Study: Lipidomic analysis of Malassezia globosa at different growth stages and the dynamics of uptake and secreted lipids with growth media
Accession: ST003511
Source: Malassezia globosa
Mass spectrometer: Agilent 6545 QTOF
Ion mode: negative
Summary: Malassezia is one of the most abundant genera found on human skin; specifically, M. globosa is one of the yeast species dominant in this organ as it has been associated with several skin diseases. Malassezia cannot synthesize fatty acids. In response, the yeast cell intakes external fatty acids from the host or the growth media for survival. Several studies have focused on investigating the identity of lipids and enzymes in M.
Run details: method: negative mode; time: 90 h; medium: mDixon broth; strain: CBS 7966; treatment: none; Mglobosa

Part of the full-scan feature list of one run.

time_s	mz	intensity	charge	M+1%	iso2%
1324	369.303	8.6e2	-	-	-
1324	191.001	1.8e3	-	-	-
1324	461.330	1.6e3	-	-	-
1324	289.058	1.2e3	-	-	-
1324	149.009	1.0e3	-	-	-
1324	430.308	8.8e2	-	-	-
1325	487.364	1.7e3	-	-	-
1325	413.309	1.6e3	-	-	-
1325	313.218	1.5e3	-	-	-
1325	414.312	1.1e3	-	-	-
1325	304.052	1.0e3	-	-	-
1325	165.001	9.2e2	-	-	-
1325	201.056	9.1e2	-	-	-
1325	448.317	8.6e2	-	-	-
1325	115.002	1.5e3	-	-	-
1325	371.067	1.5e3	-	-	-
1325	236.105	1.1e3	-	-	-
1325	205.052	1.1e3	-	-	-
1325	305.048	9.6e2	-	-	-
1325	113.003	1.8e3	-	-	-
1325	502.365	1.1e3	-	-	-
1325	104.021	9.7e2	-	-	-
1325	299.203	9.4e2	-	-	-
1325	203.018	9.3e2	-	-	-
1325	298.048	9.1e2	-	-	-
1326	431.275	8.5e2	-	-	-
1326	843.747	1.2e3	-	-	-
1326	559.316	9.3e2	-	-	-
1327	416.325	1.9e3	-	-	-
1327	415.308	1.7e3	-	-	-
1327	202.002	1.1e3	-	-	-
1327	248.972	1.1e3	-	-	-
1328	294.181	1.5e3	-	-	-
1330	1057.724	1.0e3	-	-	-
1330	203.017	1.2e3	-	-	-
1330	217.013	9.8e2	-	-	-
1330	1907.448	9.3e2	1	69	-
1331	1057.224	8.8e2	-	-	-
1331	218.929	1.0e3	-	-	-
1331	142.925	9.3e2	-	-	-
1331	1908.446	8.3e2	1	112	-
1332	118.900	9.0e2	-	-	-
1332	157.014	9.3e2	-	-	-
1332	297.153	9.2e2	-	-	-
1333	255.234	8.9e2	-	-	-
1333	162.007	8.7e2	-	-	-
1333	490.311	8.3e2	-	-	-
1334	326.189	1.5e3	-	-	-
1334	559.314	1.1e3	-	-	-
1334	149.007	9.9e2	-	-	-
1334	756.627	1.0e3	-	-	-
1334	503.323	9.0e2	-	-	-
1334	572.312	8.4e2	-	-	-
1335	116.928	1.4e3	-	-	-
1335	443.320	9.8e2	-	-	-
1335	134.894	1.7e3	-	-	-
1335	104.021	1.0e3	-	-	-
1336	813.601	1.1e3	1	42	-
1336	175.874	1.0e3	-	-	-
1336	132.013	1.1e3	-	-	-
1336	116.921	9.5e2	-	-	-
1337	501.308	9.0e2	-	-	-
1338	557.369	8.7e2	-	-	-
1339	543.318	1.3e3	-	-	-
1340	340.204	1.0e3	-	-	-
1340	284.268	9.2e2	-	-	-
1341	139.007	1.5e3	-	-	-
1341	170.834	9.4e2	-	-	-
1342	335.013	9.8e2	-	-	-
1342	205.015	1.6e3	-	-	-
1342	205.052	1.2e3	-	-	-
1343	203.016	1.4e3	-	-	-
1343	218.031	1.1e3	-	-	-
1343	186.957	8.3e2	-	-	-
1344	1715.369	1.6e3	-	-	-
1344	297.048	1.7e3	-	-	-
1345	371.067	1.1e3	-	-	-
1345	533.313	9.8e2	-	-	-
1346	275.056	9.1e2	-	-	-
1346	248.960	9.5e2	-	-	-
1346	490.317	9.9e2	-	-	-
1346	142.925	8.6e2	-	-	-
1347	118.996	1.4e3	-	-	-
1347	532.319	1.0e3	-	-	-
1347	415.319	1.7e3	-	-	-
1347	128.002	9.4e2	-	-	-
1348	235.023	9.3e2	-	-	-
1348	500.312	8.5e2	-	-	-
1348	157.016	1.3e3	-	-	-
1348	297.152	1.0e3	-	-	-
1348	542.320	9.1e2	-	-	-
1348	172.009	8.8e2	-	-	-
1349	559.315	1.1e3	-	-	-
1350	218.928	1.3e3	-	-	-
1350	309.175	9.7e2	-	-	-
1350	146.012	1.2e3	-	-	-
1350	415.323	1.1e3	-	-	-
1350	763.604	8.4e2	-	-	-
1350	747.617	1.0e3	-	-	-
1351	755.626	1.7e3	-	-	-
1351	102.005	1.3e3	-	-	-
1351	825.630	1.1e3	1	69	-
1351	234.027	9.3e2	-	-	-
1351	559.330	8.7e2	-	-	-
1352	415.315	1.5e3	-	-	-
1354	501.307	1.2e3	1	51	-
1354	335.013	1.1e3	-	-	-
1354	462.313	1.1e3	-	-	-
1354	573.309	8.4e2	-	-	-
1355	297.154	1.1e3	-	-	-
1355	513.328	1.0e3	-	-	-
1355	147.009	1.5e3	-	-	-
1355	163.003	1.1e3	-	-	-
1355	284.268	8.7e2	-	-	-
1356	533.316	9.0e2	-	-	-
1356	170.833	9.0e2	-	-	-
1356	255.234	1.4e3	-	-	-
1356	175.874	1.0e3	-	-	-
1356	559.312	1.0e3	-	-	-
1356	572.312	8.5e2	-	-	-
1357	490.313	8.5e2	-	-	-
1359	1984.466	9.0e2	1	88	72
1359	203.015	1.2e3	-	-	-
1359	1982.467	8.9e2	-	-	-
1360	173.061	8.8e2	-	-	-
1360	1983.466	1.1e3	-	-	-
1360	399.313	1.6e3	-	-	-
1360	114.005	1.2e3	-	-	-
1360	545.353	9.8e2	-	-	-
1360	313.181	8.3e2	-	-	-
1361	260.008	1.4e3	-	-	-
1361	149.010	1.1e3	-	-	-
1361	528.452	1.1e3	-	-	-
1361	200.060	1.0e3	-	-	-
1361	298.049	1.0e3	-	-	-
1361	1173.763	9.2e2	-	-	-
1361	428.306	8.4e2	-	-	-
1361	240.061	1.7e3	-	-	-
1361	1601.373	1.6e3	1	133	-
1361	431.301	1.4e3	-	-	-
1361	399.295	1.3e3	-	-	-
1361	224.030	1.3e3	-	-	-
1361	1529.355	1.1e3	-	-	-
1361	157.015	8.7e2	-	-	-
1361	232.013	1.8e3	-	-	-
1361	104.021	1.5e3	-	-	-
1361	313.218	1.4e3	-	-	-
1361	289.058	1.2e3	-	-	-
1361	294.181	1.1e3	-	-	-
1361	448.317	1.0e3	-	-	-
1361	161.005	1.0e3	-	-	-
1361	403.269	9.4e2	-	-	-
1361	412.313	9.4e2	-	-	-
1361	454.292	9.0e2	-	-	-
1361	1455.337	8.9e2	-	-	-
1361	190.004	8.4e2	-	-	-
1362	261.004	1.8e3	-	-	-
1362	487.364	1.8e3	-	-	-
1362	275.057	1.7e3	-	-	-
1362	112.007	1.4e3	-	-	-
1362	132.013	1.1e3	-	-	-
1362	118.900	1.1e3	-	-	-
1362	488.368	1.1e3	-	-	-
1362	221.155	9.3e2	-	-	-
1362	225.026	9.0e2	-	-	-
1362	318.104	8.6e2	-	-	-
1362	205.014	1.7e3	-	-	-
1362	1605.374	1.5e3	1	91	50
1362	713.622	1.4e3	1	59	-
1362	265.052	1.1e3	-	-	-
1362	202.002	9.9e2	-	-	-
1362	1819.431	9.9e2	1	106	-
1362	274.060	9.8e2	-	-	-
1362	315.078	9.7e2	-	-	-
1362	373.065	8.3e2	-	-	-
1362	304.052	1.1e3	-	-	-
1362	1528.358	1.1e3	-	-	-
1362	1530.354	1.0e3	-	-	-
1362	219.028	9.0e2	-	-	-
1362	1456.338	8.6e2	1	80	-
1363	128.999	1.5e3	-	-	-
1363	305.048	1.3e3	-	-	-
1363	314.080	1.2e3	-	-	-
1363	217.053	9.5e2	-	-	-
1363	272.984	9.5e2	-	-	-
1363	543.444	9.3e2	-	-	-
1363	1454.336	8.7e2	-	-	-
1363	607.461	1.3e3	-	-	-
1363	201.056	1.2e3	-	-	-
1363	567.381	1.1e3	-	-	-
1363	231.015	8.8e2	-	-	-
1363	502.365	1.2e3	-	-	-
1363	1657.404	1.1e3	-	-	-
1363	1531.354	9.4e2	-	-	-
1363	383.317	8.9e2	-	-	-
1363	1527.349	8.8e2	-	-	-
1364	144.052	1.4e3	-	-	-
1364	205.053	1.4e3	-	-	-
1364	764.602	1.2e3	-	-	-
1364	586.363	8.6e2	-	-	-
1364	414.327	8.4e2	-	-	-
1364	1453.336	8.3e2	-	-	-
1364	429.303	1.6e3	-	-	-
1364	166.041	1.2e3	-	-	-
1364	415.307	1.6e3	-	-	-
1364	315.197	9.3e2	-	-	-
1364	136.891	8.3e2	-	-	-
1365	202.999	1.7e3	-	-	-
1365	995.879	1.6e3	1	73	-
1365	444.322	1.4e3	-	-	-
1365	414.312	1.4e3	-	-	-
1365	246.065	9.1e2	-	-	-
1365	255.234	8.9e2	-	-	-
1366	339.328	8.7e2	-	-	-
1367	146.012	9.0e2	-	-	-
1367	471.334	9.2e2	-	-	-
1367	500.310	8.4e2	-	-	-
1368	769.621	1.4e3	1	48	-
1368	326.188	1.6e3	-	-	-
1368	768.624	8.9e2	-	-	-
1369	559.328	9.8e2	-	-	-
1369	162.008	9.0e2	-	-	-
1369	543.317	1.4e3	-	-	-
1370	247.061	8.5e2	-	-	-
1372	200.059	9.5e2	-	-	-
1372	415.323	1.0e3	-	-	-
1372	559.314	9.6e2	-	-	-
1374	257.938	1.2e3	-	-	-
1375	309.176	9.7e2	-	-	-
1375	175.874	8.8e2	-	-	-
1375	218.928	1.0e3	-	-	-
1376	1789.386	1.5e3	1	144	-
1376	219.029	9.1e2	-	-	-
1377	129.021	1.2e3	-	-	-
1378	118.996	1.1e3	-	-	-
1378	144.052	1.3e3	-	-	-
1378	1794.385	1.2e3	1	63	-
1378	462.314	1.1e3	-	-	-
1379	163.003	1.0e3	-	-	-
1379	542.320	9.1e2	-	-	-
1379	149.006	8.5e2	-	-	-
1380	170.833	1.0e3	-	-	-
1380	297.154	9.1e2	-	-	-
1380	425.261	8.4e2	-	-	-
1381	955.971	1.5e3	-	-	-
1381	335.012	9.3e2	-	-	-
1381	136.891	9.9e2	-	-	-
1382	532.319	1.2e3	-	-	-
1382	572.312	1.0e3	-	-	-
1383	531.318	1.8e3	-	-	-
1383	218.031	1.2e3	-	-	-
1384	558.316	1.0e3	-	-	-
1384	217.052	8.3e2	-	-	-
1384	146.012	1.2e3	-	-	-
1385	416.309	8.5e2	-	-	-
1385	116.025	8.7e2	-	-	-
1385	516.324	1.8e3	-	-	-
1386	162.006	8.8e2	-	-	-
1386	115.002	1.3e3	-	-	-
1387	415.310	1.4e3	-	-	-
1387	247.062	8.4e2	-	-	-
1387	139.007	1.5e3	-	-	-
1387	248.973	9.9e2	-	-	-
1387	490.314	1.1e3	-	-	-
1387	559.323	1.0e3	-	-	-
1388	825.630	9.2e2	-	-	-
1389	513.327	1.0e3	-	-	-
1389	461.329	1.0e3	-	-	-
1390	517.321	1.3e3	-	-	-
1391	116.928	1.5e3	-	-	-
1391	500.310	1.0e3	-	-	-
1391	559.314	9.4e2	-	-	-
1391	415.310	1.6e3	-	-	-
1392	573.309	1.3e3	-	-	-
1392	593.132	9.5e2	-	-	-
1392	218.031	9.2e2	-	-	-
1393	162.007	9.1e2	-	-	-
1394	399.312	1.5e3	-	-	-
1394	461.330	1.3e3	-	-	-
1394	206.015	1.1e3	-	-	-
1395	487.363	1.8e3	-	-	-
1395	202.002	1.1e3	-	-	-
1395	769.621	9.9e2	1	66	-
1395	247.061	1.2e3	-	-	-
1395	431.301	1.2e3	-	-	-
1395	1681.391	9.0e2	-	-	-
1396	224.029	1.3e3	-	-	-
1396	225.027	1.1e3	-	-	-
1396	277.055	9.8e2	-	-	-
1396	399.294	9.8e2	-	-	-
1396	448.317	9.4e2	-	-	-
1396	528.453	9.0e2	-	-	-
1396	299.046	8.9e2	-	-	-
1396	284.268	8.6e2	-	-	-
1396	509.317	1.8e3	-	-	-
1396	713.623	1.6e3	1	62	-
1396	764.604	1.5e3	-	-	-
1396	136.892	1.1e3	-	-	-
1396	314.080	1.1e3	-	-	-
1396	240.061	8.8e2	-	-	-
1396	217.053	1.5e3	-	-	-
1396	114.005	1.5e3	-	-	-
1396	200.059	1.3e3	-	-	-
1396	165.001	1.2e3	-	-	-
1396	272.985	1.1e3	-	-	-
1396	1675.393	1.0e3	-	-	-
1396	1528.356	9.1e2	-	-	-
1396	190.004	8.6e2	-	-	-
1397	313.218	1.7e3	-	-	-
1397	104.021	1.7e3	-	-	-
1397	144.052	1.7e3	-	-	-
1397	1679.392	1.6e3	1	81	-
1397	607.461	1.5e3	1	52	-
1397	1602.375	1.1e3	-	-	-
1397	319.099	1.0e3	-	-	-
1397	1604.373	1.0e3	1	103	-
1397	185.010	8.4e2	-	-	-
1397	418.325	1.9e3	-	-	-
1397	113.003	1.8e3	-	-	-
1397	289.059	1.7e3	-	-	-
1397	1676.393	1.7e3	1	113	-
1397	412.313	1.4e3	-	-	-
1397	149.008	1.1e3	-	-	-
1397	305.048	1.5e3	-	-	-
1397	265.052	1.2e3	-	-	-
1397	543.443	1.1e3	-	-	-
1397	173.061	1.1e3	-	-	-
1397	488.366	8.6e2	-	-	-
1397	510.320	8.5e2	-	-	-
1397	372.068	8.5e2	-	-	-
1397	289.109	8.3e2	-	-	-
1398	371.067	1.8e3	-	-	-
1398	201.056	1.5e3	-	-	-
1398	132.013	1.4e3	-	-	-
1398	260.008	1.3e3	-	-	-
1398	216.054	9.4e2	-	-	-
1398	462.332	8.6e2	-	-	-
1398	1043.925	8.4e2	-	-	-
1398	564.346	8.4e2	-	-	-
1398	1530.354	8.3e2	-	-	-
1398	429.304	1.7e3	-	-	-
1398	132.867	1.5e3	-	-	-
1398	1603.373	1.1e3	-	-	-
1398	202.999	1.7e3	-	-	-
1398	274.060	1.4e3	-	-	-
1398	299.203	1.0e3	-	-	-
1398	242.177	1.0e3	-	-	-
1398	369.302	9.8e2	-	-	-
1398	431.272	8.7e2	-	-	-
1399	304.051	1.6e3	-	-	-
1399	157.014	1.4e3	-	-	-
1399	297.245	1.0e3	-	-	-
1399	502.365	1.3e3	1	44	-
1399	264.056	1.0e3	-	-	-
1399	177.001	1.0e3	-	-	-
1399	315.196	9.6e2	-	-	-
1399	415.308	1.7e3	-	-	-
1399	112.007	1.6e3	-	-	-
1399	207.010	8.6e2	-	-	-
1400	414.311	1.4e3	-	-	-
1400	202.019	1.2e3	-	-	-
1400	1529.354	9.9e2	-	-	-
1400	557.367	9.8e2	-	-	-
1400	685.546	9.5e2	-	-	-
1400	205.053	1.7e3	-	-	-
1400	475.315	9.6e2	-	-	-
1400	488.371	8.5e2	-	-	-
1401	471.333	8.8e2	-	-	-
1401	118.900	8.7e2	-	-	-
1401	769.622	1.1e3	-	-	-
1401	294.182	9.7e2	-	-	-
1401	768.625	8.4e2	-	-	-
1402	770.624	1.0e3	-	-	-
1402	457.322	9.2e2	-	-	-
1402	721.454	9.2e2	-	-	-
1404	487.354	1.5e3	-	-	-
1404	172.064	9.4e2	-	-	-
1404	162.006	8.8e2	-	-	-
1404	472.386	8.6e2	-	-	-
1404	428.305	8.4e2	-	-	-
1405	240.061	9.0e2	-	-	-
1406	1863.408	1.7e3	1	132	-
1406	1749.412	1.8e3	-	-	-
1408	118.997	1.0e3	-	-	-
1408	335.013	8.4e2	-	-	-
1408	572.312	1.1e3	-	-	-
1408	490.321	9.6e2	-	-	-
1409	501.308	1.3e3	-	-	-
1410	118.900	8.3e2	-	-	-
1410	247.061	8.8e2	-	-	-
1412	219.028	9.4e2	-	-	-
1413	248.961	1.0e3	-	-	-
1413	805.986	8.8e2	-	-	-
1413	982.989	8.3e2	-	-	-
1414	513.329	1.2e3	-	-	-
1414	275.057	1.1e3	-	-	-
1414	118.996	9.3e2	-	-	-
1414	542.319	1.3e3	-	-	-
1415	755.625	1.6e3	-	-	-
1415	142.925	9.2e2	-	-	-
